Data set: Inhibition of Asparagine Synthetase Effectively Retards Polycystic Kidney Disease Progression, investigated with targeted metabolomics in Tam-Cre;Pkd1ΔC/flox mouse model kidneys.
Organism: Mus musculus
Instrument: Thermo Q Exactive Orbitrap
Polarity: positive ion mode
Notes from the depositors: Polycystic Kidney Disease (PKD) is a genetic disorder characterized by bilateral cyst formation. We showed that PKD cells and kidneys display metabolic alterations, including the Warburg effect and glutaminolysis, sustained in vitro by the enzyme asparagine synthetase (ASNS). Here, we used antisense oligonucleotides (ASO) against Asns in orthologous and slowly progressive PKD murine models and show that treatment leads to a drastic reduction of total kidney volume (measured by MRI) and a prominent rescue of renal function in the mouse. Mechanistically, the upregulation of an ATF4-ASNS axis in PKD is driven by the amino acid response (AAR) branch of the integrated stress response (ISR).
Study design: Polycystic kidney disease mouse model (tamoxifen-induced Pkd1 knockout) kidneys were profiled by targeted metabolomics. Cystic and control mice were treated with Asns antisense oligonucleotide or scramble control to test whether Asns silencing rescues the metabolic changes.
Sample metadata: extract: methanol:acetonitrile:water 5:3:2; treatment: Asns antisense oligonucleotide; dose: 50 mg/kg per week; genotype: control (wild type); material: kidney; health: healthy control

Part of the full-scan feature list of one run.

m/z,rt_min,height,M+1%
480.426,3.55,1.4e5,35
100.063,3.56,2.3e5,-
941.706,3.56,1.2e5,-
937.753,3.57,1.0e5,-
137.082,3.57,1.0e5,-
776.233,3.58,1.1e5,68
123.079,3.59,1.2e6,-
370.355,3.61,5.0e5,-
936.750,3.61,1.8e5,-
194.140,3.61,1.6e5,-
179.129,3.61,1.3e5,-
176.093,3.61,9.5e4,-
175.098,3.62,1.7e5,-
369.352,3.63,1.8e6,-
101.071,3.64,5.9e5,-
111.020,3.65,4.1e5,-
123.079,3.65,1.2e6,-
175.098,3.65,1.4e5,-
358.277,3.67,1.4e5,19
577.744,3.67,8.4e4,97
563.069,3.68,8.3e4,112
101.071,3.69,6.0e5,-
175.098,3.70,1.6e5,-
165.077,3.70,1.1e5,-
110.522,3.70,1.1e5,-
548.393,3.70,1.1e5,78
123.079,3.72,1.2e6,-
155.129,3.72,2.5e5,-
109.076,3.72,1.8e5,-
192.124,3.72,1.7e5,-
190.109,3.72,1.4e5,-
175.098,3.72,1.4e5,-
178.109,3.72,1.3e5,-
87.092,3.73,1.5e6,4
391.284,3.73,1.5e6,26
128.118,3.73,1.4e6,6
97.076,3.73,1.1e6,-
413.266,3.73,1.0e6,24
126.103,3.73,9.9e5,-
111.092,3.73,9.6e5,7
153.113,3.73,7.2e5,7
112.087,3.73,6.6e5,6
122.071,3.73,5.0e5,-
165.113,3.73,4.5e5,10
151.098,3.73,4.5e5,-
70.065,3.73,3.0e5,-
152.118,3.73,2.1e5,-
125.107,3.73,2.0e5,-
101.108,3.73,1.8e5,-
114.103,3.73,1.4e5,-
154.134,3.73,1.3e5,-
180.124,3.73,9.9e4,-
803.544,3.73,9.7e4,-
533.718,3.73,8.7e4,-
429.240,3.73,9.2e4,-
127.087,3.74,9.4e4,-
110.071,3.74,1.2e6,-
110.020,3.75,2.0e6,-
393.298,3.75,4.4e5,27
299.110,3.75,1.3e5,-
213.142,3.75,1.0e5,-
371.315,3.75,1.9e5,24
217.105,3.75,1.7e5,-
770.047,3.75,1.1e5,-
340.394,3.75,1.1e5,-
101.071,3.76,1.1e6,-
107.967,3.76,1.8e5,-
566.322,3.76,1.3e5,-
768.554,3.76,1.7e6,53
790.537,3.76,4.2e5,43
752.559,3.76,3.5e5,48
744.555,3.76,2.3e5,48
243.942,3.76,1.8e5,-
782.062,3.76,1.8e5,-
776.559,3.76,1.5e5,58
805.053,3.76,1.4e5,-
747.534,3.76,1.3e5,61
812.520,3.76,1.2e5,-
851.558,3.76,1.1e5,-
825.542,3.76,9.1e4,-
828.552,3.77,1.9e6,52
780.552,3.77,1.8e6,49
756.552,3.77,1.7e6,47
832.584,3.77,1.6e6,59
226.951,3.77,1.5e6,-
830.568,3.77,1.0e6,45
74.096,3.77,9.5e5,-
90.977,3.77,9.3e5,-
425.215,3.77,6.2e5,23
158.964,3.77,5.2e5,-
86.953,3.77,4.8e5,-
544.340,3.77,4.7e5,31
856.584,3.77,4.6e5,51
793.562,3.77,3.3e5,81
872.538,3.77,3.2e5,46
807.069,3.77,2.6e5,73
806.061,3.77,2.4e5,-
840.589,3.77,2.3e5,54
854.568,3.77,2.2e5,49
87.064,3.77,2.2e5,-
896.539,3.77,2.1e5,-
706.539,3.77,2.0e5,-
754.536,3.77,1.8e5,52
90.067,3.77,1.7e5,-
89.731,3.77,1.7e5,-
817.559,3.77,1.6e5,95
788.559,3.77,1.6e5,-
781.053,3.77,1.6e5,-
87.401,3.77,1.5e5,-
89.843,3.77,1.5e5,-
78.175,3.77,1.5e5,-
770.064,3.77,1.4e5,44
900.571,3.77,1.3e5,54
898.556,3.77,1.3e5,-
816.552,3.77,1.3e5,-
248.164,3.77,1.2e5,-
684.203,3.77,1.2e5,-
838.573,3.77,1.1e5,-
88.178,3.77,1.1e5,-
822.569,3.77,1.0e5,71
84.622,3.77,9.6e4,-
822.599,3.77,8.7e4,-
812.079,3.77,8.6e4,-
102.128,3.77,1.8e6,5
814.573,3.77,1.6e6,53
834.602,3.77,1.5e6,53
764.559,3.77,1.1e6,44
568.340,3.77,1.1e6,30
768.590,3.77,1.1e6,46
790.574,3.77,9.3e5,54
725.557,3.77,7.9e5,39
818.607,3.77,7.6e5,57
732.554,3.77,7.3e5,37
766.575,3.77,6.1e5,46
816.590,3.77,5.5e5,57
69.045,3.77,5.1e5,-
88.112,3.77,4.1e5,-
323.163,3.77,4.0e5,-
222.113,3.77,4.0e5,-
590.322,3.77,3.9e5,36
330.204,3.77,3.2e5,-
194.118,3.77,3.1e5,-
222.954,3.77,2.9e5,-
744.591,3.77,2.6e5,51
345.897,3.77,2.5e5,-
289.177,3.77,2.5e5,-
84.510,3.77,2.5e5,-
88.066,3.77,2.5e5,-
81.619,3.77,2.4e5,-
84.286,3.77,2.4e5,-
572.335,3.77,2.4e5,-
249.915,3.77,2.2e5,-
796.526,3.77,1.8e5,-
277.910,3.77,1.7e5,-
821.530,3.77,1.5e5,-
258.146,3.77,1.4e5,-
524.371,3.77,1.4e5,-
150.128,3.77,1.3e5,-
532.337,3.77,1.2e5,-
454.293,3.77,1.1e5,-
81.731,3.77,1.0e5,-
84.398,3.77,1.0e5,-
122.097,3.77,1.0e5,-
772.584,3.77,8.4e4,-
200.972,3.78,1.3e6,-
224.988,3.78,1.0e6,-
221.994,3.78,4.9e5,-
353.220,3.78,3.7e5,-
194.154,3.78,2.8e5,-
121.966,3.78,2.8e5,-
103.956,3.78,1.8e5,-
123.964,3.78,1.8e5,-
241.204,3.78,1.7e6,-
230.140,3.78,1.0e6,-
354.932,3.78,4.6e5,-
315.929,3.78,3.6e5,-
145.954,3.79,1.7e6,-
133.033,3.79,1.2e6,-
415.171,3.79,8.1e5,26
291.890,3.79,6.5e5,-
332.916,3.79,6.2e5,-
131.034,3.79,5.6e5,-
246.862,3.79,5.0e5,-
311.633,3.79,4.8e5,-
334.912,3.79,4.8e5,-
492.713,3.79,4.4e5,-
370.246,3.79,4.3e5,-
177.981,3.79,3.8e5,-
331.914,3.79,3.2e5,-
433.819,3.79,1.9e5,-
152.995,3.79,2.3e6,-
139.963,3.79,2.2e6,-
142.991,3.79,2.0e6,10
119.528,3.79,1.9e6,-
100.014,3.79,1.8e6,-
285.893,3.79,1.8e6,-
101.509,3.79,1.5e6,-
167.986,3.79,1.5e6,-
332.911,3.79,1.4e6,-
185.983,3.79,1.4e6,-
326.920,3.79,1.4e6,-
291.885,3.79,1.4e6,-
307.900,3.79,1.2e6,-
228.008,3.79,1.2e6,-
224.012,3.79,1.2e6,-
91.009,3.79,1.1e6,-
113.528,3.79,1.1e6,-
119.029,3.79,1.0e6,-
143.981,3.79,1.0e6,-
181.014,3.79,1.0e6,-
91.006,3.79,9.4e5,-
286.892,3.79,9.2e5,-
113.518,3.79,9.1e5,-
117.028,3.79,9.1e5,-
185.997,3.79,9.1e5,-
187.981,3.79,8.9e5,-
151.035,3.79,8.8e5,-
155.991,3.79,8.7e5,-
90.005,3.79,7.8e5,-
92.504,3.79,7.8e5,-
327.918,3.79,7.5e5,-
491.713,3.79,7.4e5,-
407.825,3.79,7.1e5,-
429.750,3.79,6.7e5,-
78.999,3.79,6.6e5,-
69.994,3.79,6.6e5,-
190.978,3.79,6.4e5,-
211.010,3.79,6.4e5,-
73.532,3.79,6.3e5,-
163.965,3.79,6.2e5,-
95.044,3.79,5.7e5,-
366.798,3.79,5.6e5,-
106.520,3.79,5.5e5,-
424.759,3.79,5.3e5,-
101.010,3.79,5.2e5,-
290.887,3.79,4.9e5,-
120.526,3.79,4.8e5,-
157.974,3.79,4.7e5,-
92.006,3.79,4.7e5,-
496.723,3.79,4.7e5,74
203.022,3.79,4.6e5,-
132.032,3.79,4.5e5,-
83.536,3.79,4.4e5,-
393.740,3.79,4.2e5,-
303.904,3.79,4.0e5,-
271.894,3.79,4.0e5,-
408.758,3.79,3.9e5,-
423.252,3.79,3.8e5,-
303.154,3.79,3.8e5,-
182.022,3.79,3.8e5,-
157.988,3.79,3.8e5,-
309.895,3.79,3.7e5,-
428.269,3.79,3.7e5,-
142.984,3.79,3.6e5,-
125.972,3.79,3.6e5,-
169.006,3.79,3.6e5,-
161.995,3.79,3.6e5,-
489.228,3.79,3.4e5,-
160.984,3.79,3.2e5,-
208.015,3.79,3.2e5,-
158.972,3.79,3.1e5,-
155.987,3.79,2.9e5,-
128.951,3.79,2.8e5,-
169.984,3.79,2.7e5,-
197.001,3.79,2.3e5,-
450.727,3.79,2.3e5,-
404.244,3.79,2.2e5,-
187.979,3.79,1.9e5,-
160.970,3.79,1.9e5,-
132.035,3.79,2.3e6,-
89.008,3.79,2.2e6,-
400.764,3.79,2.1e6,55
158.986,3.79,1.9e6,-
90.007,3.79,1.6e6,-
82.537,3.79,1.6e6,-
133.530,3.79,1.4e6,-
117.960,3.79,1.2e6,-
100.011,3.79,1.1e6,-
105.520,3.79,1.1e6,-
200.000,3.79,1.1e6,-
200.996,3.79,1.1e6,-
140.962,3.79,1.0e6,-
108.518,3.79,9.7e5,-
213.946,3.79,9.4e5,-
112.967,3.79,9.3e5,-
137.988,3.79,9.0e5,-
97.969,3.79,8.8e5,-
142.959,3.79,8.1e5,-
401.761,3.79,8.0e5,61
412.741,3.79,8.0e5,31
172.977,3.79,7.1e5,-
479.713,3.79,6.8e5,36
118.028,3.79,6.4e5,-
129.536,3.79,6.1e5,-
102.509,3.79,5.7e5,-
188.000,3.79,5.6e5,-
169.977,3.79,5.5e5,-
435.758,3.79,5.3e5,-
438.298,3.79,5.2e5,-
131.023,3.79,4.8e5,-
419.748,3.79,4.6e5,-
504.713,3.79,4.5e5,-
410.244,3.79,4.0e5,65
133.031,3.79,3.9e5,-
510.355,3.79,3.8e5,-
359.819,3.79,3.8e5,-
94.547,3.79,3.8e5,-
114.558,3.79,3.8e5,-
290.913,3.79,3.6e5,-
506.361,3.79,3.0e5,-
96.961,3.79,2.8e5,-
214.946,3.79,2.6e5,-
145.980,3.79,2.3e5,-
100.932,3.79,2.2e5,-
272.902,3.79,1.9e5,-
411.740,3.80,1.7e6,-
81.521,3.80,1.5e6,-
431.756,3.80,1.5e6,61
125.986,3.80,1.3e6,-
122.547,3.80,1.2e6,-
175.492,3.80,1.0e6,-
163.984,3.80,8.1e5,-
153.993,3.80,7.6e5,-
503.713,3.80,7.3e5,-
131.022,3.80,6.7e5,-
271.916,3.80,5.9e5,-
121.023,3.80,5.8e5,-
94.546,3.80,5.6e5,-
417.750,3.80,5.4e5,-
488.226,3.80,5.2e5,65
422.761,3.80,4.8e5,-
398.766,3.80,4.1e5,60
505.729,3.80,3.9e5,-
234.459,3.80,3.2e5,-
496.340,3.80,2.9e5,-
413.738,3.80,2.5e5,-
326.937,3.80,2.3e5,-
419.765,3.80,1.9e5,-
456.198,3.80,1.8e5,-
432.764,3.80,2.1e6,58
420.764,3.80,2.0e6,44
108.023,3.80,1.2e6,-
120.026,3.80,1.1e6,-
478.329,3.80,1.1e6,21
131.035,3.80,1.1e6,-
411.758,3.80,8.2e5,-
445.265,3.80,6.2e5,38
139.041,3.80,6.0e5,-
98.016,3.80,5.1e5,-
313.929,3.80,4.7e5,-
492.215,3.80,4.3e5,-
150.996,3.80,4.2e5,-
421.277,3.80,4.0e5,-
425.260,3.80,3.6e5,-
129.525,3.80,3.5e5,-
430.251,3.80,3.3e5,-
267.125,3.80,3.2e5,-
425.755,3.80,3.1e5,-
480.721,3.80,3.0e5,-
152.489,3.80,2.8e5,-
296.146,3.80,2.4e5,-
227.944,3.80,2.0e5,-
167.013,3.81,1.3e6,-
409.743,3.81,7.4e5,44
119.029,3.81,6.3e5,-
102.536,3.81,6.0e5,-
436.766,3.81,5.9e5,84
127.972,3.81,5.5e5,-
196.994,3.81,5.0e5,-
443.756,3.81,5.0e5,76
410.761,3.81,4.0e5,-
405.740,3.81,3.9e5,-
84.081,3.81,3.8e5,-
114.526,3.81,3.6e5,-
133.975,3.81,3.1e5,-
312.943,3.81,2.4e5,-
202.078,3.81,2.2e6,-
343.286,3.81,1.9e6,50
99.012,3.81,1.8e6,-
125.530,3.81,1.3e6,-
105.016,3.81,1.2e6,-
137.037,3.81,1.1e6,-
99.011,3.81,9.4e5,-
117.028,3.81,6.9e5,-
161.494,3.81,6.4e5,-
421.765,3.81,2.8e5,-
423.262,3.81,2.6e5,-
610.372,3.81,2.5e5,-
150.988,3.81,2.5e5,-
126.030,3.81,2.2e5,-
137.538,3.81,1.8e5,-
149.988,3.82,2.1e6,-
412.242,3.82,9.3e5,-
196.017,3.82,8.0e5,-
168.999,3.82,6.7e5,-
422.750,3.82,6.4e5,-
449.726,3.82,4.6e5,58
301.631,3.82,4.5e5,-
379.251,3.82,4.2e5,60
429.213,3.82,3.4e5,-
